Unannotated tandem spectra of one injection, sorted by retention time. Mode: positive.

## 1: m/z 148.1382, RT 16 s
84.0868: 1000 | 84.0506: 647 | 148.1386: 455 | 86.9994: 161 | 85.0910: 140 |
105.0086: 69 | 100.1177: 67 | 130.0899: 62 | 68.9885: 47 | 123.0188: 42

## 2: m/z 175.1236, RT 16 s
70.0715: 1000 | 130.1014: 163 | 98.0666: 162 | 113.0770: 129 | 86.9979: 108 |
84.9662: 78 | 116.0753: 76 | 131.0225: 75 | 101.0147: 71 | 119.0268: 61 |
114.0610: 60 | 134.0370: 55 | 98.9818: 54 | 96.9958: 45

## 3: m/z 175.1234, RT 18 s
70.0720: 1000 | 84.9655: 262 | 131.0246: 207 | 130.1033: 190 | 113.0153: 181 |
116.0762: 145 | 98.9813: 128 | 84.0875: 121 | 101.0144: 121 | 149.0311: 115 |
98.0646: 109 | 86.9999: 107 | 128.0248: 106 | 162.9999: 106

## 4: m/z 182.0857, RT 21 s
91.0599: 1000 | 119.0541: 776 | 136.0810: 760 | 123.0494: 663 | 95.0549: 477 |
107.0554: 195 | 105.0503: 119 | 131.0244: 115 | 118.0709: 111 | 147.0488: 90 |
149.0345: 86 | 113.0131: 70 | 137.0840: 59 | 77.0453: 49

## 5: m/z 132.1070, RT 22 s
86.1021: 1000 | 87.1046: 160 | 84.0879: 146 | 69.0751: 114 | 72.0873: 57 |
88.9938: 55 | 70.0729: 49 | 86.9980: 44

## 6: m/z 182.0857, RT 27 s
91.0600: 1000 | 136.0809: 676 | 119.0546: 631 | 95.0551: 487 | 123.0492: 446 |
107.0548: 177 | 105.0504: 128 | 147.0494: 69 | 92.0635: 65 | 118.0699: 60 |
149.0336: 55 | 77.0449: 48 | 131.0236: 47 | 109.0698: 47

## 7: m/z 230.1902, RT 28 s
100.0812: 1000 | 142.0911: 459 | 114.0972: 200 | 131.0229: 187 | 187.0117: 169 |
196.0641: 151 | 84.0883: 146 | 86.9982: 142 | 70.0710: 128 | 105.0098: 120 |
159.0222: 110 | 130.0901: 106 | 117.0081: 104 | 230.1909: 103

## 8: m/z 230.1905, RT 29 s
100.0806: 1000 | 142.0913: 240 | 205.0239: 175 | 187.0137: 158 | 98.9983: 156 |
159.0187: 131 | 116.0756: 127 | 84.0872: 125 | 230.1917: 124 | 131.0223: 123 |
70.0734: 114 | 149.0340: 114 | 196.0655: 100 | 117.0085: 97

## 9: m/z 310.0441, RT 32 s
238.0061: 1000 | 219.9957: 501 | 136.0812: 367 | 256.0151: 278 | 132.1064: 147 |
254.0538: 131 | 239.0105: 99 | 156.0849: 89 | 86.1041: 88 | 201.9834: 85 |
240.0400: 80 | 250.0255: 79 | 236.0452: 78 | 119.0551: 74

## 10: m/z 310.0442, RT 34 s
238.0058: 1000 | 219.9962: 634 | 256.0164: 416 | 136.0813: 200 | 162.0594: 130 |
201.9850: 116 | 132.1070: 112 | 236.0477: 99 | 239.0101: 88 | 150.0610: 79 |
264.0387: 75 | 250.0245: 74 | 222.0293: 73 | 196.0401: 70

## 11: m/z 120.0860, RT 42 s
103.0597: 1000 | 105.0498: 782 | 91.0603: 529 | 95.0541: 385 | 77.0445: 326 |
120.0846: 141 | 104.0626: 126 | 102.0534: 72 | 118.0685: 64

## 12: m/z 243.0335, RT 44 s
162.0598: 1000 | 134.0649: 236 | 208.0351: 193 | 190.0215: 135 | 236.0273: 120 |
172.0123: 112 | 163.0625: 108 | 218.0162: 95 | 226.0402: 80 | 116.0542: 71 |
144.0511: 68 | 238.0075: 62 | 84.0873: 62 | 176.0407: 58

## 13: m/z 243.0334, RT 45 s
162.0599: 1000 | 134.0647: 249 | 208.0330: 210 | 190.0212: 136 | 172.0125: 114 |
226.0439: 105 | 236.0259: 95 | 163.0631: 92 | 238.0045: 82 | 116.0549: 74 |
185.0457: 67 | 144.0500: 65 | 200.0049: 63 | 84.0864: 57

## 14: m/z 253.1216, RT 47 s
137.0509: 1000 | 136.0808: 192 | 120.0847: 168 | 234.9555: 164 | 165.0584: 115 |
162.0590: 102 | 238.0064: 93 | 150.0580: 80 | 219.9950: 68 | 144.0499: 60 |
216.9448: 56 | 182.0839: 52 | 119.0552: 51 | 236.0257: 47

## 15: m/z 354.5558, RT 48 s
162.0598: 1000 | 208.0480: 570 | 199.0444: 408 | 238.0052: 351 | 219.9950: 220 |
86.1018: 150 | 163.0628: 145 | 256.0171: 138 | 254.0372: 125 | 190.0366: 117 |
132.1087: 109 | 236.0283: 107 | 134.0654: 105 | 110.0768: 86

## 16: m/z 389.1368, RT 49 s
120.0858: 1000 | 166.0909: 562 | 162.0601: 105 | 121.0894: 84 | 167.0944: 57 |
149.0636: 41

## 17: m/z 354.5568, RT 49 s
162.0592: 1000 | 238.0060: 525 | 110.0758: 277 | 199.0468: 268 | 219.9931: 236 |
208.0457: 202 | 120.0867: 191 | 132.1088: 142 | 185.0460: 133 | 136.0828: 129 |
163.0623: 128 | 254.0360: 117 | 149.0175: 111 | 129.1075: 105

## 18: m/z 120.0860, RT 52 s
103.0597: 1000 | 105.0500: 660 | 91.0602: 364 | 77.0451: 308 | 95.0545: 260 |
120.0859: 159 | 102.0508: 91 | 118.0707: 70 | 104.0622: 61 | 106.0518: 57

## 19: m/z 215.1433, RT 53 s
116.0758: 1000 | 72.0880: 469 | 70.0713: 401 | 84.9657: 261 | 130.0923: 81 |
158.0177: 68 | 86.1016: 60 | 134.9820: 53 | 110.0760: 53 | 174.9960: 52 |
117.0778: 51 | 98.9811: 51 | 84.0869: 50 | 112.1176: 50

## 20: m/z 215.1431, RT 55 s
116.0758: 1000 | 70.0717: 435 | 72.0881: 270 | 84.9649: 190 | 84.0878: 120 |
174.9906: 62 | 176.9400: 46 | 156.9803: 45 | 110.0764: 41 | 120.0857: 41

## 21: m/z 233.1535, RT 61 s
74.0660: 1000 | 86.1029: 988 | 132.1062: 480 | 216.9439: 434 | 198.9342: 272 |
146.0662: 190 | 187.1475: 165 | 84.0876: 154 | 142.1283: 115 | 110.0768: 107 |
220.0320: 96 | 169.1392: 92 | 208.0359: 87 | 116.0805: 85

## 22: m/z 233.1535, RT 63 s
74.0664: 1000 | 86.1026: 970 | 132.1075: 392 | 216.9447: 366 | 198.9359: 295 |
187.1478: 201 | 146.0665: 192 | 84.0851: 191 | 84.0508: 167 | 98.9818: 126 |
130.0936: 124 | 70.0735: 122 | 132.0169: 113 | 186.9380: 105

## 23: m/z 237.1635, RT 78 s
234.9547: 1000 | 107.0544: 794 | 216.9432: 370 | 198.9356: 244 | 120.0851: 181 |
203.9425: 121 | 168.9318: 115 | 220.1363: 114 | 84.0865: 107 | 169.9396: 93 |
72.0874: 78 | 183.9142: 73 | 201.9309: 64 | 167.9172: 63

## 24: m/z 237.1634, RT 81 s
107.0548: 1000 | 234.9554: 725 | 198.9351: 254 | 120.0866: 206 | 216.9442: 181 |
72.0869: 131 | 203.9423: 119 | 220.1381: 117 | 201.9267: 113 | 168.9283: 79 |
185.9328: 79 | 183.9156: 67 | 158.9987: 65 | 84.0849: 63

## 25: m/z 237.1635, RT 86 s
107.0540: 1000 | 234.9548: 576 | 216.9436: 226 | 220.1387: 193 | 198.9357: 112 |
108.0593: 108 | 121.0685: 96 | 149.0647: 85 | 201.9267: 73 | 169.9353: 70 |
72.0865: 66 | 183.9156: 66 | 84.0882: 65 | 147.1160: 55

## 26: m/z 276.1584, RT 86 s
234.9553: 1000 | 136.0815: 264 | 216.9439: 223 | 252.9653: 223 | 198.9368: 132 |
235.9564: 104 | 236.9532: 86 | 116.0759: 84 | 143.1245: 67 | 132.1083: 50 |
91.0600: 46 | 86.1028: 44 | 117.0726: 43

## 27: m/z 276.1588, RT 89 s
234.9552: 1000 | 136.0814: 364 | 252.9653: 244 | 216.9453: 232 | 198.9339: 172 |
236.9549: 92 | 235.9530: 88 | 132.1076: 80 | 143.1218: 74 | 119.0541: 73 |
116.0764: 65 | 86.1038: 63 | 110.0755: 61 | 91.0604: 54

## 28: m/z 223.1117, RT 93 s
120.0864: 1000 | 174.9891: 130 | 179.0056: 100 | 103.0596: 63 | 184.9735: 54 |
176.9849: 48 | 166.0916: 44 | 131.0524: 43 | 86.1027: 42 | 156.9794: 42 |
91.0603: 42 | 121.0868: 41 | 160.9944: 41

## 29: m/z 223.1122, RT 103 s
120.0855: 1000 | 186.0926: 384 | 108.0736: 313 | 185.0871: 205 | 103.0594: 140 |
221.0641: 104 | 107.0661: 93 | 184.9734: 90 | 174.9904: 88 | 179.0078: 72 |
166.0902: 67 | 121.0899: 66 | 176.9834: 61 | 149.0170: 53

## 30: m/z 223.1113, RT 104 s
120.0859: 1000 | 186.0949: 634 | 108.0737: 559 | 185.0872: 508 | 107.0628: 164 |
103.0591: 112 | 187.0976: 96 | 179.0063: 81 | 169.0683: 79 | 110.0772: 78 |
174.9914: 69 | 184.0087: 67 | 130.0707: 67 | 84.0882: 61

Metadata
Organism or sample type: Mus musculus
Mass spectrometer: impact
Study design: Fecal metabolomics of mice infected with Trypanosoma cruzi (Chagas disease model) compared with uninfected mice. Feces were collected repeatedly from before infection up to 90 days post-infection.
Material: feces
Latitude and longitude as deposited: 32.84 N, 117.26 W
Extract: 50% methanol
Health: healthy
Time: day 24 post-infection
Treatment: uninfected control
Method: LC-MS C18 positive ESI, maXis Impact
Infection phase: post
